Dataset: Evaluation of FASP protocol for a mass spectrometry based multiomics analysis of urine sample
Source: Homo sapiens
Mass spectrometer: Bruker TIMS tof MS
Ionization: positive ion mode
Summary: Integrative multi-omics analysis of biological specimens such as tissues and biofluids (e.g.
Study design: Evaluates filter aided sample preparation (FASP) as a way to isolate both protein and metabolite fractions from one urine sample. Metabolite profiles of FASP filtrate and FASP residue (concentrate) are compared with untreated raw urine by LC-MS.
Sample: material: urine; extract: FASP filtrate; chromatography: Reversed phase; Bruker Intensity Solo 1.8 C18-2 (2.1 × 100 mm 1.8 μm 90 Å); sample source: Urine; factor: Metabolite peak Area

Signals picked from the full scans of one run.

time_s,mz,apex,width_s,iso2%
464,363.160,3.6e3,6,-
464,206.077,3.2e3,8,-
464,79.053,2.5e3,12,-
464,239.136,2.3e3,9,-
464,404.155,2.2e3,6,-
464,172.058,1.9e3,6,-
464,130.063,6.1e3,8,-
464,81.069,5.0e3,8,-
464,211.141,4.0e3,7,-
464,109.063,3.4e3,8,-
464,181.083,3.0e3,8,-
464,50.014,2.4e3,6,-
464,164.035,2.2e3,7,-
464,352.170,2.0e3,4,-
464,249.100,2.0e3,3,-
465,53.038,3.6e3,12,-
465,77.038,2.2e3,7,-
465,225.146,2.1e3,8,-
466,265.115,3.2e3,8,-
466,245.125,2.6e3,7,-
466,125.094,2.3e3,5,-
466,61.009,1.9e3,5,-
466,385.107,5.5e3,8,-
466,209.078,5.4e3,8,-
466,395.128,4.5e3,13,-
466,359.126,4.1e3,9,-
466,370.217,4.0e3,5,-
466,143.105,2.4e3,6,-
466,183.099,1.9e3,16,-
467,397.105,6.1e3,7,-
467,253.140,5.4e3,7,-
467,441.133,4.3e3,8,-
467,199.094,4.0e3,6,-
467,151.073,3.8e3,9,-
467,392.150,3.1e3,7,-
467,235.130,2.4e3,11,-
467,456.181,2.4e3,7,-
467,550.257,2.2e3,7,-
467,240.120,8.6e3,8,-
467,279.127,7.5e3,9,-
467,147.075,4.7e3,7,-
467,193.083,4.3e3,7,-
467,105.032,2.0e3,8,-
467,197.078,2.0e3,14,-
468,369.124,9.4e3,9,-
468,269.146,8.0e3,7,-
468,352.098,5.5e3,8,-
468,268.114,4.5e3,7,-
468,297.144,4.0e3,6,-
468,340.152,2.6e3,6,-
468,218.078,2.4e3,8,-
468,111.079,2.2e3,9,-
468,196.094,1.9e3,7,-
468,290.174,1.9e3,5,-
468,194.079,4.4e3,7,-
468,315.154,4.4e3,6,-
468,129.064,3.8e3,9,-
468,342.259,3.7e3,5,-
468,354.222,2.8e3,7,-
468,509.194,2.3e3,7,-
468,333.165,2.2e3,7,-
468,198.050,2.1e3,8,-
468,264.122,2.1e3,6,-
468,123.079,1.9e3,9,-
468,247.095,1.8e3,10,-
469,58.064,4.6e3,5,-
469,316.124,3.5e3,7,-
469,76.038,2.0e3,10,-
469,265.104,1.8e3,5,-
469,137.058,5.1e3,7,-
469,343.218,5.1e3,5,-
469,305.107,4.6e3,7,-
469,301.172,3.0e3,10,-
469,351.158,2.1e3,5,-
470,116.069,4.8e3,9,-
470,394.191,2.7e3,8,-
470,300.086,2.6e3,7,-
470,469.162,1.8e3,10,-
471,350.155,6.6e3,5,-
471,251.124,3.0e3,8,-
471,352.156,2.9e3,5,-
471,358.217,2.8e3,6,-
471,299.124,2.4e3,6,-
471,327.102,2.2e3,4,-
471,291.082,1.8e3,9,-
472,626.199,4.0e3,6,-
472,449.226,7.4e3,5,-
472,318.223,4.0e3,9,-
472,297.086,3.9e3,8,-
472,376.181,3.4e3,10,-
472,473.193,2.9e3,6,-
472,427.152,2.6e3,9,-
472,293.135,2.2e3,7,-
472,301.139,1.8e3,6,-
473,208.092,4.1e3,7,-
473,311.144,4.0e3,6,-
473,306.166,3.2e3,6,-
473,311.192,3.0e3,6,-
473,315.118,2.9e3,8,-
473,239.086,2.2e3,6,-
